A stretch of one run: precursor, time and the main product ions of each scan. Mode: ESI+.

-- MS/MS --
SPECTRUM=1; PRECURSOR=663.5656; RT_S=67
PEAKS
607.290 , 100 | 551.270 , 82 | 552.123 , 33 |
495.213 , 29 | 552.370 , 20 | 336.165 , 19 |
608.281 , 17 | 553.311 , 14 | 549.193 , 12 |
373.022 , 10 | 496.123 , 7 | 552.716 , 7 |
497.210 , 7 | 550.364 , 7 | 644.117 , 6 |
442.147 , 6 | 607.775 , 6 | 427.055 , 6 |
602.120 , 5 | 647.398 , 5 | 553.587 , 5 |
365.934 , 4 | 496.308 , 4 | 604.960 , 4

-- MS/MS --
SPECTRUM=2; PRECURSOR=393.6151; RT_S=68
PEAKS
268.078 , 100 | 376.174 , 68 | 335.279 , 55 |
267.035 , 45 | 269.153 , 43 | 291.184 , 41 |
236.271 , 39 | 309.131 , 38 | 372.380 , 32 |
349.303 , 32 | 375.879 , 31 | 163.072 , 31 |
285.112 , 29 | 375.236 , 27 | 128.990 , 25 |
378.174 , 24 | 251.112 , 24 | 293.146 , 19 |
199.053 , 18 | 277.272 , 18 | 351.151 , 17 |
361.373 , 17 | 367.834 , 17 | 211.076 , 16 |
225.053 , 16 | 307.991 , 16 | 241.116 , 16 |
222.115 , 15

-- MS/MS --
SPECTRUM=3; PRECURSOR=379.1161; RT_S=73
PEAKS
334.090 , 100 | 253.129 , 69 | 159.109 , 64 |
252.127 , 57 | 171.108 , 45 | 127.998 , 38 |
281.169 , 34 | 157.047 , 33 | 185.107 , 29 |
293.201 , 28 | 310.160 , 27 | 363.184 , 26 |
251.024 , 25 | 294.175 , 25 | 182.986 , 25 |
227.274 , 24 | 149.116 , 23 | 361.035 , 23 |
225.272 , 22 | 336.334 , 21 | 214.084 , 21 |
232.085 , 20 | 362.366 , 19 | 325.960 , 18 |
341.303 , 18 | 295.189 , 17 | 322.668 , 17 |
318.366 , 16

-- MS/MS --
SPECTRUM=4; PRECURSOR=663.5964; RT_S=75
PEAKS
607.325 , 100 | 551.254 , 76 | 552.254 , 35 |
608.338 , 25 | 495.092 , 19 | 495.304 , 18 |
553.208 , 15 | 550.251 , 15 | 549.240 , 13 |
496.169 , 12 | 644.097 , 12 | 336.227 , 12 |
541.054 , 7 | 439.272 , 7 | 610.554 , 7 |
307.056 , 7 | 495.437 , 7 | 337.230 , 6 |
598.996 , 6 | 550.627 , 6 | 497.178 , 5 |
590.323 , 5 | 463.178 , 5 | 524.116 , 5 |
334.022 , 5 | 379.015 , 5 | 633.928 , 4 |
400.022 , 4

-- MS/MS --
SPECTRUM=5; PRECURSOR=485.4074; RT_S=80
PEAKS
302.085 , 100 | 388.928 , 29 | 437.897 , 22 |
352.974 , 22 | 351.147 , 22 | 305.084 , 22 |
304.053 , 22 | 441.123 , 22 | 451.053 , 21 |
381.959 , 20 | 474.320 , 20 | 363.046 , 17 |
303.240 , 17 | 347.210 , 17 | 405.681 , 15 |
291.077 , 13 | 366.180 , 13 | 333.084 , 13 |
414.960 , 13 | 270.960 , 12 | 450.022 , 11 |
245.053 , 11 | 396.273 , 11 | 453.930 , 11 |
424.366 , 10 | 461.960 , 10 | 425.053 , 10 |
217.960 , 10

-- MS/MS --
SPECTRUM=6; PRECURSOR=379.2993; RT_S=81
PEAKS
157.137 , 100 | 171.115 , 75 | 293.260 , 67 |
334.234 , 66 | 253.113 , 62 | 363.317 , 55 |
159.066 , 38 | 283.150 , 38 | 254.214 , 35 |
184.055 , 30 | 225.095 , 29 | 295.148 , 29 |
249.959 , 29 | 184.990 , 29 | 267.304 , 27 |
362.199 , 27 | 145.110 , 26 | 307.200 , 25 |
129.044 , 25 | 173.115 , 25 | 199.117 , 24 |
329.241 , 24 | 107.116 , 24 | 135.141 , 23 |
335.139 , 23 | 218.116 , 21 | 198.114 , 20 |
188.053 , 20

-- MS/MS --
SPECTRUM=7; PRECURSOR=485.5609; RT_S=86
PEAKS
302.170 , 100 | 291.130 , 53 | 466.138 , 49 |
467.223 , 40 | 462.516 , 37 | 463.960 , 27 |
232.084 , 26 | 303.059 , 25 | 419.866 , 23 |
465.963 , 22 | 258.050 , 20 | 356.272 , 20 |
197.146 , 20 | 443.960 , 19 | 399.084 , 18 |
273.272 , 17 | 157.021 , 17 | 379.959 , 17 |
475.126 , 16 | 342.977 , 16 | 257.084 , 16 |
472.021 , 16 | 396.897 , 16 | 413.959 , 15 |
422.185 , 15 | 262.928 , 15 | 277.115 , 14 |
339.241 , 13

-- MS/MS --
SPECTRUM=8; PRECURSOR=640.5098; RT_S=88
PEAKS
196.098 , 100 | 214.070 , 80 | 622.057 , 47 |
593.790 , 47 | 512.421 , 44 | 620.669 , 36 |
623.237 , 35 | 580.306 , 34 | 527.270 , 32 |
612.413 , 32 | 577.018 , 30 | 593.982 , 30 |
197.175 , 28 | 565.710 , 28 | 432.242 , 28 |
630.308 , 26 | 541.131 , 26 | 543.406 , 25 |
427.206 , 23 | 507.430 , 22 | 514.991 , 21 |
421.717 , 20 | 428.241 , 20 | 367.178 , 20 |
365.835 , 17 | 579.221 , 17 | 313.084 , 16 |
579.838 , 16

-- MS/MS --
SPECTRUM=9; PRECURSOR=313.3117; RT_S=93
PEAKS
296.279 , 100 | 219.150 , 93 | 253.176 , 74 |
267.117 , 74 | 227.147 , 67 | 238.077 , 61 |
208.178 , 49 | 198.178 , 47 | 293.803 , 45 |
172.147 , 35 | 268.928 , 34 | 266.054 , 33 |
295.118 , 32 | 255.992 , 31 | 123.045 , 31 |
213.116 , 28 | 276.865 , 27 | 122.835 , 23 |
155.959 , 22 | 237.209 , 21 | 280.990 , 21 |
157.866 , 19 | 228.928 , 18 | 144.866 , 18 |
258.053 , 16 | 165.210 , 16 | 253.990 , 15 |
139.146 , 12

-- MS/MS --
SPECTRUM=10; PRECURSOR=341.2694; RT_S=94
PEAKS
321.965 , 100 | 265.241 , 75 | 109.037 , 56 |
285.120 , 55 | 323.265 , 49 | 280.928 , 48 |
318.898 , 45 | 304.216 , 44 | 248.116 , 44 |
170.178 , 43 | 312.084 , 43 | 191.178 , 43 |
310.147 , 41 | 267.209 , 41 | 241.022 , 40 |
107.087 , 39 | 217.116 , 39 | 303.678 , 34 |
133.021 , 31 | 244.056 , 30 | 210.897 , 30 |
293.991 , 29 | 205.147 , 26 | 127.147 , 26 |
153.084 , 26 | 297.177 , 21 | 131.022 , 20 |
332.053 , 17

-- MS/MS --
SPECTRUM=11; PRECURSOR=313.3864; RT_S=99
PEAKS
296.277 , 100 | 294.893 , 33 | 161.053 , 32 |
290.960 , 31 | 268.084 , 24 | 295.026 , 24 |
257.251 , 20 | 166.178 , 20 | 199.959 , 20 |
123.112 , 19 | 137.105 , 19 | 145.084 , 19 |
135.053 , 18 | 249.897 , 16 | 125.116 , 15 |
159.022 , 14 | 131.052 , 14 | 187.085 , 14 |
163.084 , 12 | 296.803 , 10 | 277.338 , 9 |
147.116 , 9 | 294.271 , 9 | 124.022 , 8 |
280.178 , 8 | 285.022 , 8 | 229.053 , 7 |
207.022 , 7

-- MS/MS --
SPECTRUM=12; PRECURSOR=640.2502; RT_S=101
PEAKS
214.108 , 100 | 196.098 , 64 | 623.328 , 35 |
622.767 , 33 | 576.273 , 31 | 575.791 , 28 |
622.119 , 26 | 301.959 , 24 | 578.028 , 20 |
579.084 , 19 | 552.181 , 19 | 593.243 , 19 |
341.241 , 19 | 531.149 , 18 | 496.772 , 18 |
505.463 , 17 | 428.233 , 17 | 623.895 , 15 |
334.022 , 15 | 616.032 , 14 | 310.084 , 12 |
541.088 , 12 | 528.241 , 11 | 574.928 , 11 |
382.991 , 11 | 299.959 , 10 | 554.679 , 10 |
196.866 , 10

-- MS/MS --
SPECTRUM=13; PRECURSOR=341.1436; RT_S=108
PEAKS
297.182 , 100 | 265.290 , 94 | 123.084 , 73 |
207.942 , 66 | 133.114 , 65 | 267.974 , 64 |
265.111 , 60 | 285.336 , 58 | 293.053 , 58 |
204.772 , 53 | 188.115 , 51 | 323.030 , 51 |
167.053 , 45 | 284.990 , 45 | 323.267 , 45 |
135.054 , 39 | 181.053 , 37 | 179.085 , 33 |
266.928 , 32 | 319.921 , 31 | 211.022 , 31 |
314.171 , 30 | 321.115 , 29 | 236.083 , 26 |
232.178 , 24 | 324.147 , 24 | 283.085 , 23 |
187.115 , 23

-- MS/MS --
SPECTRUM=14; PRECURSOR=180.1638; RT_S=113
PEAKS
121.147 , 100 | 137.994 , 79 | 138.204 , 42 |
137.641 , 6

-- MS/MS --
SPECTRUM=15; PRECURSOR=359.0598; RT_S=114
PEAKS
180.066 , 100 | 341.318 , 59 | 342.306 , 18 |
121.040 , 13 | 180.990 , 6 | 295.192 , 6 |
347.866 , 5 | 177.991 , 5 | 138.114 , 5

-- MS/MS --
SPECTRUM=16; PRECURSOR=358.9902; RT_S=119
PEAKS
341.289 , 100 | 179.970 , 20 | 310.270 , 10 |
121.037 , 8 | 323.016 , 7 | 342.311 , 7 |
342.091 , 7 | 327.129 , 7 | 343.178 , 7 |
340.085 , 6 | 316.147 , 6 | 180.164 , 6 |
275.209 , 6 | 284.241 , 5 | 164.210 , 5 |
295.147 , 5 | 282.105 , 4 | 151.116 , 4 |
254.022 , 4

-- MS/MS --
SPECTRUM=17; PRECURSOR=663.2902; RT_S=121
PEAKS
551.308 , 100 | 607.313 , 96 | 552.253 , 52 |
495.029 , 19 | 495.246 , 15 | 642.027 , 15 |
550.274 , 14 | 496.145 , 11 | 439.366 , 11 |
603.283 , 10 | 600.295 , 10 | 565.859 , 9 |
601.928 , 7 | 487.793 , 7 | 643.807 , 7 |
601.022 , 7 | 643.498 , 6 | 645.710 , 6 |
607.687 , 6 | 578.178 , 6 | 551.582 , 6 |
465.928 , 6 | 644.835 , 6 | 330.116 , 5 |
649.772 , 5 | 636.303 , 5 | 599.931 , 5 |
555.991 , 5

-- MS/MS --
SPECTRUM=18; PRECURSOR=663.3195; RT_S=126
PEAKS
551.274 , 100 | 607.307 , 78 | 552.214 , 49 |
608.312 , 36 | 496.162 , 34 | 495.296 , 33 |
551.769 , 18 | 607.491 , 14 | 552.448 , 13 |
381.960 , 12 | 601.119 , 12 | 506.241 , 9 |
612.179 , 9 | 648.456 , 9 | 627.189 , 9 |
607.898 , 8 | 626.092 , 8 | 613.958 , 8 |
491.866 , 7 | 592.219 , 7 | 574.155 , 7 |
564.648 , 7 | 218.084 , 7 | 400.366 , 7 |
629.272 , 7 | 496.473 , 7 | 552.833 , 6 |
605.209 , 6

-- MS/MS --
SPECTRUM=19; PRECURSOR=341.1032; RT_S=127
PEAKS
324.164 , 100 | 312.230 , 94 | 285.312 , 78 |
277.336 , 75 | 314.304 , 62 | 313.209 , 55 |
123.134 , 55 | 322.261 , 53 | 265.258 , 46 |
327.897 , 43 | 247.115 , 37 | 270.209 , 36 |
229.084 , 35 | 266.303 , 35 | 261.147 , 33 |
257.209 , 32 | 111.041 , 31 | 323.092 , 30 |
279.866 , 30 | 313.966 , 28 | 295.178 , 27 |
259.053 , 27 | 321.182 , 26 | 310.991 , 25 |
236.959 , 25 | 137.991 , 24 | 325.240 , 24 |
118.099 , 22

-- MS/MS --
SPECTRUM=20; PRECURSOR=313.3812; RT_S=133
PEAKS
295.141 , 100 | 296.147 , 52 | 173.004 , 41 |
296.337 , 34 | 297.054 , 32 | 293.740 , 28 |
271.116 , 26 | 256.116 , 24 | 259.043 , 23 |
267.272 , 20 | 254.306 , 20 | 239.116 , 19 |
239.928 , 19 | 215.053 , 18 | 158.178 , 17 |
272.241 , 16 | 294.148 , 16 | 257.178 , 15 |
190.834 , 15 | 123.028 , 14 | 277.084 , 13 |
278.023 , 12 | 151.181 , 12 | 227.058 , 12 |
226.115 , 10 | 194.084 , 10 | 300.866 , 9 |
204.964 , 9

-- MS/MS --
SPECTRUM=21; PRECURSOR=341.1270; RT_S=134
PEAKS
322.111 , 100 | 170.116 , 75 | 212.928 , 57 |
292.774 , 51 | 209.116 , 50 | 248.132 , 46 |
330.928 , 44 | 324.229 , 44 | 247.085 , 43 |
338.929 , 35 | 322.273 , 35 | 199.085 , 35 |
322.943 , 34 | 243.168 , 34 | 297.125 , 33 |
296.365 , 32 | 181.112 , 32 | 312.084 , 31 |
313.241 , 31 | 149.084 , 30 | 323.186 , 27 |
319.866 , 25 | 293.990 , 23 | 152.022 , 22 |
134.959 , 21 | 294.974 , 20 | 117.053 , 20 |
205.084 , 20

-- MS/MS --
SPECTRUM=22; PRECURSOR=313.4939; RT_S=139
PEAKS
296.330 , 100 | 295.082 , 61 | 219.120 , 28 |
280.137 , 25 | 191.147 , 22 | 295.947 , 21 |
107.107 , 17 | 202.209 , 16 | 177.116 , 15 |
239.116 , 11 | 217.147 , 11 | 297.206 , 10 |
226.933 , 10 | 236.147 , 10 | 253.084 , 10 |
257.209 , 9 | 281.991 , 9 | 277.115 , 8 |
222.209 , 8 | 171.022 , 7 | 269.240 , 7 |
113.053 , 7 | 237.209 , 6 | 229.022 , 6 |
216.021 , 6 | 259.052 , 6 | 214.115 , 6 |
267.241 , 5

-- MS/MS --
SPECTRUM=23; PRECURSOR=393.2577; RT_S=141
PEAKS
268.098 , 100 | 376.280 , 47 | 269.152 , 46 |
363.380 , 38 | 251.143 , 37 | 265.126 , 30 |
379.007 , 27 | 195.000 , 21 | 279.022 , 21 |
323.147 , 20 | 283.158 , 18 | 183.147 , 17 |
334.397 , 15 | 148.937 , 15 | 252.155 , 12 |
172.996 , 12 | 197.038 , 12 | 362.148 , 11 |
239.085 , 11 | 375.897 , 11 | 345.022 , 11 |
214.053 , 10 | 276.178 , 10 | 377.182 , 10 |
211.053 , 10 | 379.744 , 9 | 184.991 , 9 |
335.139 , 9

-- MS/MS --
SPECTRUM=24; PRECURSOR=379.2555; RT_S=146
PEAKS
197.139 , 100 | 159.058 , 81 | 171.174 , 73 |
251.033 , 66 | 253.099 , 58 | 238.179 , 56 |
343.053 , 39 | 201.107 , 39 | 252.102 , 35 |
202.115 , 34 | 308.148 , 32 | 356.365 , 31 |
330.178 , 29 | 278.178 , 29 | 203.053 , 28 |
157.076 , 28 | 315.022 , 28 | 127.966 , 27 |
243.866 , 26 | 267.116 , 25 | 160.178 , 25 |
190.977 , 25 | 309.022 , 25 | 219.022 , 23 |
360.116 , 22 | 298.209 , 22 | 195.116 , 22 |
361.811 , 21

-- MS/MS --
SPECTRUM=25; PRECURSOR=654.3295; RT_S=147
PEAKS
210.086 , 100 | 187.058 , 95 | 196.043 , 79 |
558.591 , 65 | 450.928 , 54 | 546.053 , 53 |
637.500 , 50 | 627.366 , 49 | 441.264 , 47 |
635.834 , 39 | 328.835 , 37 | 371.147 , 36 |
584.147 , 36 | 644.267 , 34 | 605.822 , 32 |
589.774 , 31 | 442.352 , 31 | 590.928 , 29 |
636.417 , 28 | 571.022 , 25 | 214.209 , 25 |
560.928 , 23 | 401.022 , 22 | 442.712 , 21 |
430.866 , 21 | 608.896 , 21 | 197.178 , 20 |
331.115 , 20

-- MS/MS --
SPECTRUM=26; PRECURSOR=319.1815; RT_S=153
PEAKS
283.100 , 100 | 231.077 , 76 | 301.025 , 73 |
257.954 , 46 | 267.080 , 28 | 232.053 , 27 |
189.990 , 23 | 265.043 , 23 | 261.084 , 21 |
301.186 , 21 | 300.109 , 20 | 291.053 , 19 |
180.991 , 18 | 302.148 , 18 | 299.239 , 17 |
283.992 , 16 | 188.928 , 16 | 284.897 , 13 |
202.962 , 13 | 281.834 , 11 | 213.116 , 11 |
257.130 , 10 | 223.116 , 9 | 161.959 , 9 |
301.902 , 7 | 298.801 , 7 | 275.272 , 6

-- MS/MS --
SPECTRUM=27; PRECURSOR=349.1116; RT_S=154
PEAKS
283.241 , 100 | 331.242 , 88 | 306.147 , 76 |
319.147 , 62 | 329.186 , 61 | 151.012 , 58 |
201.186 , 56 | 215.930 , 55 | 330.022 , 55 |
349.116 , 52 | 327.991 , 48 | 291.143 , 47 |
257.121 , 43 | 311.929 , 35 | 184.897 , 34 |
156.959 , 33 | 326.990 , 27 | 325.396 , 25 |
279.147 , 24 | 293.084 , 23 | 337.083 , 19 |
313.011 , 18 | 173.053 , 17 | 311.052 , 15 |
317.177 , 15 | 225.145 , 14 | 202.083 , 14 |
248.177 , 13

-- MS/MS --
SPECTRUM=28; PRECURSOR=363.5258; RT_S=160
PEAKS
345.092 , 100 | 323.209 , 61 | 360.209 , 60 |
340.397 , 54 | 327.225 , 54 | 279.960 , 49 |
303.067 , 49 | 347.024 , 46 | 139.011 , 46 |
195.085 , 39 | 330.147 , 35 | 156.991 , 34 |
225.022 , 33 | 313.053 , 29 | 341.085 , 27 |
284.971 , 26 | 337.027 , 26 | 332.984 , 25 |
331.878 , 25 | 325.272 , 23 | 361.378 , 22 |
269.240 , 22 | 274.116 , 21 | 317.053 , 20 |
324.054 , 20 | 232.994 , 18 | 226.959 , 17 |
266.836 , 16

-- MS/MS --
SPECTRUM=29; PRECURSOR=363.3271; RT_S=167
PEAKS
345.007 , 100 | 346.140 , 44 | 298.928 , 34 |
220.834 , 29 | 303.976 , 28 | 347.053 , 26 |
291.116 , 23 | 331.365 , 16 | 303.046 , 15 |
258.834 , 15 | 165.112 , 15 | 277.147 , 14 |
183.928 , 14 | 313.959 , 13 | 303.772 , 13 |
282.272 , 12 | 344.084 , 12 | 347.396 , 12 |
325.021 , 12 | 251.040 , 11 | 333.104 , 11 |
329.991 , 11 | 232.928 , 10 | 107.861 , 9 |
334.240 , 9 | 264.959 , 9 | 249.022 , 8 |
328.178 , 7

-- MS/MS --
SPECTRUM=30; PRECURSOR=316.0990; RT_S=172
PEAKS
102.140 , 100 | 123.159 , 31 | 299.367 , 13 |
234.053 , 10 | 297.285 , 8 | 227.108 , 8 |
296.305 , 8 | 228.991 , 7 | 183.962 , 6 |
115.023 , 6 | 270.209 , 5 | 216.898 , 5 |
212.209 , 5 | 313.961 , 5 | 103.063 , 5 |
223.209 , 5 | 297.092 , 4

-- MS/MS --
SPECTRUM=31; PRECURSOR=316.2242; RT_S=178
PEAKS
123.134 , 100 | 128.054 , 76 | 103.069 , 44 |
299.173 , 40 | 297.089 , 38 | 255.063 , 28 |
184.216 , 24 | 115.139 , 21 | 273.052 , 17 |
124.077 , 11 | 199.147 , 11 | 242.303 , 11 |
217.033 , 10 | 260.025 , 10 | 299.291 , 10 |
292.212 , 9 | 245.042 , 9 | 296.132 , 8 |
296.341 , 8 | 189.991 , 8 | 265.130 , 7 |
243.040 , 7 | 215.241 , 6 | 279.277 , 6 |
240.054 , 6 | 237.991 , 6 | 313.772 , 5 |
269.259 , 5

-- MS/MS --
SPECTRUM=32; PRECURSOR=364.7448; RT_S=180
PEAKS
336.065 , 100 | 347.093 , 77 | 321.959 , 61 |
216.084 , 60 | 254.088 , 55 | 346.268 , 51 |
339.116 , 50 | 345.073 , 42 | 305.116 , 41 |
299.678 , 36 | 283.147 , 35 | 323.861 , 34 |
286.116 , 32 | 321.241 , 28 | 336.283 , 28 |
251.085 , 26 | 362.307 , 26 | 217.084 , 25 |
330.991 , 23 | 157.165 , 21 | 193.022 , 20 |
204.959 , 17 | 338.115 , 16 | 204.100 , 14 |
337.053 , 13 | 200.989 , 13 | 302.892 , 12 |
329.835 , 11

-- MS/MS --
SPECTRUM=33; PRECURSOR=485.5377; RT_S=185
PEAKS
302.128 , 100 | 303.144 , 19 | 424.264 , 14 |
425.316 , 6 | 304.138 , 5

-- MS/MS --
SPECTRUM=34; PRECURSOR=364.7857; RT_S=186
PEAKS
336.056 , 100 | 134.866 , 60 | 220.113 , 49 |
204.062 , 47 | 249.122 , 38 | 291.116 , 37 |
348.268 , 36 | 239.022 , 32 | 353.397 , 27 |
347.932 , 25 | 345.979 , 25 | 251.117 , 24 |
132.991 , 23 | 183.085 , 22 | 338.053 , 19 |
232.022 , 18 | 363.223 , 18 | 293.147 , 17 |
269.272 , 16 | 223.959 , 16 | 137.084 , 15 |
262.990 , 15 | 184.928 , 13 | 319.958 , 13 |
252.115 , 12 | 337.054 , 11 | 321.850 , 10 |
167.992 , 10

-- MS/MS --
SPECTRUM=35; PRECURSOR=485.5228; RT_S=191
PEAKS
302.132 , 100 | 303.071 , 13 | 424.224 , 11 |
465.959 , 9 | 184.164 , 7 | 426.280 , 7 |
425.242 , 6 | 399.898 , 6 | 234.990 , 6 |
478.395 , 5 | 306.776 , 5 | 233.022 , 5 |
445.428 , 5 | 410.092 , 4 | 422.209 , 4 |
241.026 , 4 | 468.104 , 4

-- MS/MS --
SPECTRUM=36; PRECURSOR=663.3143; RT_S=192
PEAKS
551.255 , 100 | 607.252 , 85 | 549.239 , 32 |
495.199 , 29 | 552.359 , 25 | 608.239 , 16 |
522.011 , 14 | 496.187 , 13 | 646.273 , 10 |
452.462 , 9 | 336.233 , 9 | 337.179 , 9 |
644.787 , 8 | 608.436 , 8 | 401.272 , 8 |
493.834 , 8 | 626.918 , 7 | 643.761 , 7 |
621.585 , 7 | 492.272 , 7 | 460.522 , 6 |
499.962 , 6 | 602.115 , 6 | 553.991 , 6 |
539.986 , 6 | 509.178 , 6 | 449.160 , 6 |
645.897 , 6

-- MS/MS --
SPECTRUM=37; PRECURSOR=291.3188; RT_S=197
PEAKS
272.935 , 100 | 272.075 , 89 | 271.147 , 79 |
247.803 , 62 | 247.999 , 59 | 192.960 , 58 |
152.958 , 41 | 187.178 , 40 | 231.209 , 38 |
269.715 , 35 | 218.115 , 33 | 246.053 , 30 |
187.959 , 27 | 131.083 , 18 | 207.240 , 17 |
137.051 , 13 | 246.928 , 12 | 256.115 , 10 |
179.143 , 9 | 177.986 , 9 | 267.924 , 8

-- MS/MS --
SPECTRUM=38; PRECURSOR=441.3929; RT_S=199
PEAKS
258.124 , 100 | 407.342 , 51 | 421.983 , 51 |
424.192 , 43 | 421.272 , 32 | 257.866 , 31 |
417.834 , 30 | 306.959 , 27 | 302.057 , 27 |
253.023 , 26 | 140.117 , 26 | 423.053 , 25 |
425.149 , 23 | 380.224 , 22 | 397.034 , 22 |
379.211 , 21 | 184.096 , 20 | 420.322 , 20 |
205.959 , 20 | 258.257 , 20 | 262.146 , 16 |
247.834 , 16 | 241.179 , 16 | 243.084 , 16 |
382.334 , 15 | 426.211 , 15 | 378.773 , 14 |
228.991 , 14

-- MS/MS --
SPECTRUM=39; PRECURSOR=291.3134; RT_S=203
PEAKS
255.090 , 100 | 273.098 , 76 | 215.021 , 67 |
274.147 , 64 | 249.053 , 56 | 256.240 , 50 |
250.022 , 36 | 167.210 , 34 | 257.178 , 33 |
157.118 , 29 | 219.053 , 27 | 146.958 , 25 |
127.107 , 24 | 201.143 , 19 | 271.991 , 17 |
261.927 , 15 | 149.021 , 14 | 156.937 , 13 |
266.864 , 12 | 272.249 , 11 | 204.146 , 9

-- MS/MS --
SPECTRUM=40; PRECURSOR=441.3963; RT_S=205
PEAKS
421.853 , 100 | 341.336 , 88 | 282.055 , 77 |
327.086 , 76 | 422.934 , 73 | 422.106 , 63 |
405.070 , 62 | 387.835 , 60 | 412.241 , 52 |
158.022 , 50 | 409.080 , 48 | 425.150 , 40 |
395.909 , 40 | 423.153 , 39 | 397.803 , 39 |
423.678 , 37 | 286.304 , 37 | 379.022 , 36 |
367.241 , 34 | 144.022 , 34 | 394.115 , 33 |
317.053 , 33 | 312.992 , 31 | 424.030 , 30 |
431.808 , 29 | 341.991 , 28 | 344.087 , 28 |
232.116 , 26

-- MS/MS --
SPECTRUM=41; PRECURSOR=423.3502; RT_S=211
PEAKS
405.072 , 100 | 289.050 , 68 | 315.905 , 55 |
379.176 , 52 | 406.058 , 50 | 358.978 , 30 |
157.130 , 26 | 387.115 , 23 | 408.834 , 20 |
415.463 , 20 | 365.103 , 19 | 360.991 , 19 |
217.115 , 19 | 334.178 , 19 | 310.159 , 18 |
350.934 , 17 | 406.389 , 17 | 359.308 , 17 |
218.240 , 16 | 154.147 , 16 | 378.053 , 15 |
277.022 , 14 | 199.090 , 13 | 207.022 , 13 |
391.018 , 13 | 312.272 , 13 | 392.897 , 13 |
347.928 , 12

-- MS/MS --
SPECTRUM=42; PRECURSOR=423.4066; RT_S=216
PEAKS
363.083 , 100 | 319.057 , 46 | 321.061 , 23 |
364.060 , 18 | 345.014 , 11 | 289.100 , 10 |
334.178 , 9 | 285.056 , 7 | 320.069 , 7 |
407.279 , 7 | 407.029 , 5 | 159.079 , 5 |
378.925 , 5 | 365.131 , 4 | 292.004 , 4

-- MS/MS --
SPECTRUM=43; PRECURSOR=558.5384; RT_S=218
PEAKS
291.077 , 100 | 289.054 , 51 | 292.097 , 17 |
290.025 , 10

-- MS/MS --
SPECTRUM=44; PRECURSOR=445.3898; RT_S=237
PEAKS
133.068 , 100 | 177.047 , 70 | 401.167 , 66 |
427.107 , 65 | 251.064 , 48 | 357.170 , 38 |
145.076 , 31 | 339.053 , 28 | 283.156 , 28 |
215.102 , 27 | 239.070 , 25 | 221.036 , 23 |
195.022 , 20 | 295.130 , 16 | 189.103 , 16 |
196.084 , 16 | 207.069 , 14 | 219.976 , 14 |
171.026 , 13 | 429.184 , 13 | 382.051 , 13 |
339.255 , 13 | 428.170 , 10 | 399.176 , 10 |
178.044 , 9 | 426.048 , 9 | 190.119 , 9 |
408.036 , 9

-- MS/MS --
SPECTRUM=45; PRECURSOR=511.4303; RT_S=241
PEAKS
492.186 , 100 | 467.213 , 93 | 493.229 , 64 |
468.120 , 35 | 494.175 , 25 | 379.140 , 23 |
491.210 , 21 | 507.492 , 16 | 396.170 , 15 |
449.216 , 13 | 261.929 , 13 | 361.097 , 11 |
390.184 , 11 | 423.048 , 10 | 243.019 , 10 |
405.267 , 10 | 389.960 , 9 | 405.062 , 9 |
388.991 , 8 | 442.241 , 8 | 397.096 , 7 |
480.022 , 7 | 470.241 , 7 | 301.272 , 7 |
366.835 , 7 | 469.210 , 7 | 448.086 , 7 |
464.991 , 6

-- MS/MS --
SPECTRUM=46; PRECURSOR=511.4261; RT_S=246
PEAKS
467.166 , 100 | 493.997 , 67 | 495.080 , 43 |
482.022 , 41 | 405.202 , 29 | 349.096 , 29 |
449.182 , 27 | 244.074 , 27 | 317.053 , 24 |
491.986 , 24 | 493.123 , 23 | 455.047 , 22 |
492.772 , 21 | 423.241 , 19 | 404.681 , 18 |
492.152 , 18 | 468.308 , 18 | 465.334 , 18 |
479.990 , 16 | 469.703 , 16 | 261.084 , 15 |
362.178 , 14 | 386.960 , 13 | 453.715 , 13 |
451.991 , 12 | 281.928 , 12 | 341.118 , 12 |
361.162 , 9

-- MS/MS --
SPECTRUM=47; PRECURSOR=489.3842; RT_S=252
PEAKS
473.135 , 100 | 472.171 , 92 | 470.145 , 77 |
401.337 , 71 | 471.024 , 62 | 177.058 , 55 |
215.120 , 52 | 145.059 , 50 | 295.097 , 47 |
221.130 , 44 | 283.122 , 44 | 445.150 , 43 |
195.125 , 38 | 207.039 , 32 | 233.171 , 31 |
251.187 , 31 | 446.216 , 30 | 385.108 , 29 |
239.075 , 28 | 254.900 , 28 | 327.181 , 25 |
358.084 , 25 | 456.118 , 25 | 442.129 , 25 |
431.219 , 24 | 365.081 , 24 | 357.112 , 22 |
384.211 , 22

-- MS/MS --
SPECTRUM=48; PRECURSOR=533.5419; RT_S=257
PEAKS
239.086 , 100 | 445.207 , 97 | 489.250 , 93 |
339.184 , 72 | 215.065 , 70 | 383.168 , 62 |
295.100 , 61 | 176.962 , 52 | 221.061 , 52 |
427.100 , 45 | 283.171 , 44 | 195.012 , 41 |
327.144 , 40 | 471.068 , 38 | 189.137 , 37 |
401.202 , 29 | 515.277 , 27 | 177.163 , 24 |
319.135 , 24 | 515.907 , 24 | 207.102 , 24 |
446.283 , 23 | 490.210 , 23 | 265.963 , 22 |
251.075 , 22 | 448.338 , 18 | 178.013 , 17 |
514.874 , 17

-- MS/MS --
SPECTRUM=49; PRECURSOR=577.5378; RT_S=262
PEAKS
489.183 , 100 | 383.199 , 63 | 533.270 , 54 |
177.062 , 54 | 339.152 , 48 | 239.077 , 42 |
283.141 , 37 | 471.142 , 37 | 534.239 , 30 |
215.112 , 29 | 427.151 , 26 | 490.215 , 26 |
220.829 , 24 | 295.077 , 21 | 189.012 , 17 |
327.190 , 17 | 221.086 , 16 | 559.037 , 16 |
265.058 , 12 | 178.091 , 12 | 357.150 , 12 |
303.147 , 12 | 266.107 , 11 | 251.100 , 10 |
559.326 , 10 | 445.210 , 10 | 301.022 , 9 |
250.119 , 9

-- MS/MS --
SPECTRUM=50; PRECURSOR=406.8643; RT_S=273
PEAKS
347.060 , 100 | 345.017 , 50 | 305.033 , 30 |
387.018 , 28 | 387.929 , 26 | 193.084 , 23 |
247.084 , 23 | 348.055 , 23 | 335.901 , 19 |
347.175 , 17 | 251.053 , 17 | 314.945 , 17 |
304.272 , 16 | 200.959 , 14 | 262.084 , 14 |
346.139 , 14 | 297.084 , 13 | 264.990 , 10 |
114.897 , 9 | 234.054 , 8 | 285.104 , 7 |
345.178 , 7 | 345.871 , 7 | 317.960 , 5 |
133.053 , 5 | 388.230 , 4

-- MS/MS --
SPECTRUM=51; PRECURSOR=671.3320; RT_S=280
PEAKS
347.087 , 100 | 405.115 , 21 | 348.108 , 16 |
289.087 , 10 | 654.147 , 6 | 652.158 , 5

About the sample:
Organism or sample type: Fungi
Instrument: amaZon X
Preparation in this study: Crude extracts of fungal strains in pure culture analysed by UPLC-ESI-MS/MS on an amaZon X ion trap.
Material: crude extract of pure fungal culture
Setting: root endosphere isolate
Method: UPLC-ESI-MS/MS, amaZon X
Project: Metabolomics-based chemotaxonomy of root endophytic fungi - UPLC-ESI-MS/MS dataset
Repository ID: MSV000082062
